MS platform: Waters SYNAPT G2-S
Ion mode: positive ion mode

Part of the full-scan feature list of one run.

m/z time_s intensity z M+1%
755.474 425 1.7e3 - -
748.123 425 9.5e2 - -
766.536 425 7.2e2 - -
543.321 429 2.0e3 - -
506.359 429 1.6e3 - -
565.331 429 1.5e3 - -
714.866 429 8.0e2 2 134
812.959 429 6.3e2 - -
462.263 432 1.4e3 1 40
812.312 437 1.1e3 - -
399.767 441 7.3e2 - -
140.992 441 5.0e2 - -
285.126 446 8.1e2 - -
243.884 446 6.5e2 - -
375.212 446 5.3e2 - -
645.391 449 1.9e3 - -
778.562 449 1.2e3 - -
279.093 449 1.1e3 - -
343.189 449 7.7e2 - -
486.621 454 1.8e3 - -
471.943 454 1.6e3 - -
638.378 454 1.1e3 - -
215.126 454 8.9e2 - -
458.899 454 7.8e2 - -
715.201 458 1.2e3 - -
233.153 458 1.2e3 - -
171.150 458 1.1e3 - -
319.192 458 8.9e2 - -
199.181 458 6.0e2 - -
217.105 461 1.2e3 - -
350.253 461 1.0e3 - -
734.567 466 1.5e3 - -
102.954 466 7.0e2 - -
759.570 470 1.5e3 - -
333.203 470 1.1e3 - -
833.587 470 1.1e3 - -
412.777 470 7.6e2 - -
117.960 474 1.9e3 - -
828.532 474 1.2e3 - -
100.510 474 6.9e2 - -
133.064 478 1.2e3 - -
584.350 483 2.0e3 - -
682.423 483 1.9e3 - -
665.410 483 1.8e3 - -
692.440 483 1.0e3 - -
598.693 487 2.0e3 - -
570.008 487 1.4e3 3 104
699.448 490 1.9e3 - -
832.582 490 1.7e3 - -
783.310 603 2.0e3 - -
775.698 603 1.8e3 - -
816.713 607 1.7e3 - -
770.682 624 2.0e3 - -
781.295 632 2.0e3 - -
774.898 636 1.9e3 - -
746.287 648 1.9e3 - -
694.631 656 1.9e3 - -
723.064 661 2.0e3 - -
710.659 661 1.9e3 - -
743.458 661 1.8e3 - -
792.310 661 1.7e3 - -
747.685 661 1.6e3 - -
707.465 661 1.6e3 - -
670.424 665 2.0e3 - -
772.695 665 1.9e3 - -
819.529 665 1.9e3 - -
690.249 665 1.8e3 - -
842.535 665 1.7e3 - -
759.308 665 1.7e3 - -
789.705 665 1.7e3 - -
777.997 668 1.9e3 - -
829.028 668 1.8e3 - -
767.976 668 1.8e3 - -
738.488 668 1.4e3 - -
820.521 673 1.9e3 - -
689.450 677 1.7e3 - -
733.286 677 1.7e3 - -
843.528 682 2.0e3 - -
728.455 682 1.9e3 - -
755.981 682 1.7e3 - -
787.505 682 1.6e3 - -
771.310 682 1.3e3 - -
701.454 685 1.5e3 - -
717.467 690 1.8e3 - -
737.073 690 1.7e3 - -
217.105 690 1.7e3 - -
813.125 690 1.4e3 - -
780.515 697 1.1e3 - -
827.530 706 1.8e3 - -
704.458 710 1.9e3 - -
761.480 710 1.7e3 - -
775.695 710 1.4e3 - -
709.470 710 1.2e3 1 65
810.538 714 2.0e3 1 59
693.446 714 1.5e3 - -
707.451 714 1.4e3 - -
789.487 714 1.2e3 - -
731.485 714 1.2e3 - -
779.518 714 9.4e2 - -
732.475 719 1.9e3 - -
743.484 719 1.8e3 - -
715.464 719 1.8e3 - -
794.520 719 1.7e3 - -
805.546 719 1.6e3 - -
833.088 719 1.6e3 - -
805.505 719 1.5e3 - -
727.481 719 1.4e3 - -
791.497 719 1.2e3 - -
691.440 719 1.1e3 - -
761.288 719 1.1e3 - -
841.545 719 1.0e3 - -
747.648 719 8.4e2 - -
751.481 722 1.6e3 - -
717.472 722 1.5e3 - -
762.489 722 1.5e3 - -
831.552 722 1.4e3 - -
725.476 722 1.3e3 - -
752.872 722 1.0e3 - -
822.595 722 1.0e3 - -
739.805 722 8.9e2 - -
171.099 722 8.5e2 - -
713.453 726 1.8e3 - -
755.488 726 1.7e3 - -
744.585 726 1.3e3 - -
785.588 726 1.3e3 - -
710.455 726 1.2e3 - -
730.476 726 1.1e3 - -
741.489 726 1.1e3 - -
770.506 726 1.1e3 - -
317.121 726 1.0e3 - -
772.488 726 9.5e2 - -
798.717 726 9.3e2 - -
719.505 731 1.7e3 - -
742.581 731 1.5e3 - -
739.467 731 1.4e3 - -
764.491 731 1.2e3 - -
783.511 731 1.2e3 - -
703.573 731 1.1e3 - -
808.506 731 1.0e3 - -
382.315 731 9.2e2 - -
215.126 734 1.3e3 - -
776.520 734 9.4e2 - -
199.180 734 7.1e2 - -
763.490 739 1.4e3 - -
784.518 739 1.0e3 - -
759.583 739 1.0e3 - -
773.518 743 6.3e2 - -
257.137 743 5.9e2 - -
173.079 747 1.5e3 - -
279.093 747 1.3e3 - -
796.585 751 1.4e3 - -
792.557 751 1.2e3 - -
171.149 751 9.5e2 - -
782.496 751 7.2e2 - -
819.526 754 1.7e3 - -
125.083 754 1.5e3 - -
772.521 754 1.4e3 - -
813.623 754 1.1e3 - -
743.470 754 9.5e2 - -
833.536 754 8.0e2 - -
783.512 754 7.9e2 - -
827.577 754 7.7e2 - -
732.478 754 6.6e2 - -
138.103 754 5.9e2 - -
745.475 759 9.4e2 - -
792.541 759 8.1e2 - -
786.657 759 5.8e2 - -
821.531 763 1.7e3 - -
817.550 763 9.1e2 - -
797.526 763 8.5e2 - -
730.538 763 7.8e2 - -
829.063 768 1.0e3 - -
827.056 768 7.6e2 - -
795.580 771 8.2e2 - -
174.128 771 6.7e2 - -
821.518 776 1.1e3 - -
818.056 776 5.7e2 - -
837.548 779 6.2e2 - -
832.531 779 6.1e2 - -
768.488 788 1.0e3 - -
111.092 788 7.6e2 - -
738.495 800 1.8e3 - -
813.517 800 1.3e3 - -
806.508 800 1.0e3 - -
217.104 817 1.1e3 - -
116.975 817 1.0e3 - -
100.932 817 9.7e2 - -
138.963 817 7.5e2 - -
229.141 821 6.8e2 - -
217.860 825 1.7e3 - -
197.915 825 7.4e2 - -
104.958 825 6.1e2 - -
229.860 825 5.5e2 - -
215.890 825 5.1e2 - -
243.887 825 4.1e2 - -
185.886 829 6.7e2 - -
269.840 829 3.3e2 - -
219.930 834 9.8e2 - -
363.789 834 4.9e2 - -
297.837 834 4.7e2 - -
151.946 834 4.4e2 - -
122.969 834 3.8e2 - -
205.415 834 3.5e2 - -
235.872 834 3.4e2 - -
412.753 834 3.4e2 - -
127.457 834 3.2e2 - -
160.965 834 3.1e2 - -
223.871 834 3.0e2 - -
201.905 834 2.6e2 - -
292.854 834 2.3e2 - -
218.867 837 1.5e3 - -
135.992 837 1.4e3 - -
171.419 837 8.8e2 - -
173.870 837 7.5e2 - -
260.862 837 7.5e2 - -
408.787 837 7.4e2 - -
219.898 837 7.0e2 - -
136.463 837 6.6e2 - -
210.940 837 6.1e2 - -
297.832 837 6.0e2 - -
251.907 837 4.8e2 - -
196.887 837 4.7e2 - -
178.909 837 4.4e2 - -
102.456 837 4.4e2 - -
215.865 837 3.9e2 - -
231.890 837 3.9e2 - -
262.356 837 3.6e2 - -
296.841 837 2.9e2 - -
128.950 837 2.8e2 - -
215.887 837 2.1e2 - -
411.756 841 2.0e3 - -
172.862 841 1.1e3 - -
240.392 841 9.7e2 2 40
149.955 841 6.8e2 - -
145.930 841 6.5e2 - -
196.411 841 5.1e2 - -
229.883 841 4.2e2 - -
180.425 841 4.2e2 - -
232.867 841 3.9e2 - -
263.869 841 3.8e2 - -
210.908 841 3.7e2 - -
298.855 841 3.2e2 - -
112.976 841 3.2e2 - -
293.842 841 3.2e2 - -
231.960 841 2.9e2 - -
189.429 841 2.6e2 - -
118.937 841 2.3e2 - -
209.411 841 2.2e2 - -
308.829 841 1.9e2 - -
234.862 845 2.0e3 - -
303.883 845 1.5e3 - -
348.887 845 1.1e3 1 17
177.902 845 1.0e3 - -
278.342 845 6.8e2 - -
237.934 845 6.7e2 - -
392.814 845 6.5e2 - -
210.410 845 4.1e2 - -
305.866 845 3.8e2 - -
259.886 845 3.4e2 - -
249.395 845 3.0e2 - -
256.377 845 2.9e2 - -
182.931 845 2.8e2 - -
217.893 845 2.4e2 - -
287.850 845 1.8e2 - -
453.782 849 9.4e2 - -
210.408 849 6.4e2 - -
287.916 849 5.8e2 - -
138.964 849 5.5e2 - -
248.358 849 4.9e2 - -
193.936 849 4.7e2 - -
131.964 849 3.7e2 - -
220.926 849 3.5e2 - -
323.832 849 2.7e2 - -
489.732 849 2.4e2 - -
125.974 849 1.7e2 - -
174.879 854 3.5e2 - -
256.882 854 3.3e2 - -
116.928 854 3.0e2 - -
309.854 854 2.8e2 - -
325.873 854 2.6e2 - -
170.866 854 2.2e2 - -
425.791 854 1.8e2 - -
315.844 857 2.3e2 - -
191.933 862 1.8e3 - -
226.394 862 5.0e2 - -
172.923 862 1.9e2 - -
185.892 865 3.7e2 - -
233.877 865 3.3e2 - -
234.947 865 2.9e2 - -
143.982 865 2.5e2 - -
119.090 865 2.4e2 - -
198.901 869 2.5e2 - -
263.904 877 5.5e2 - -
277.861 877 2.4e2 - -
240.888 877 2.3e2 - -
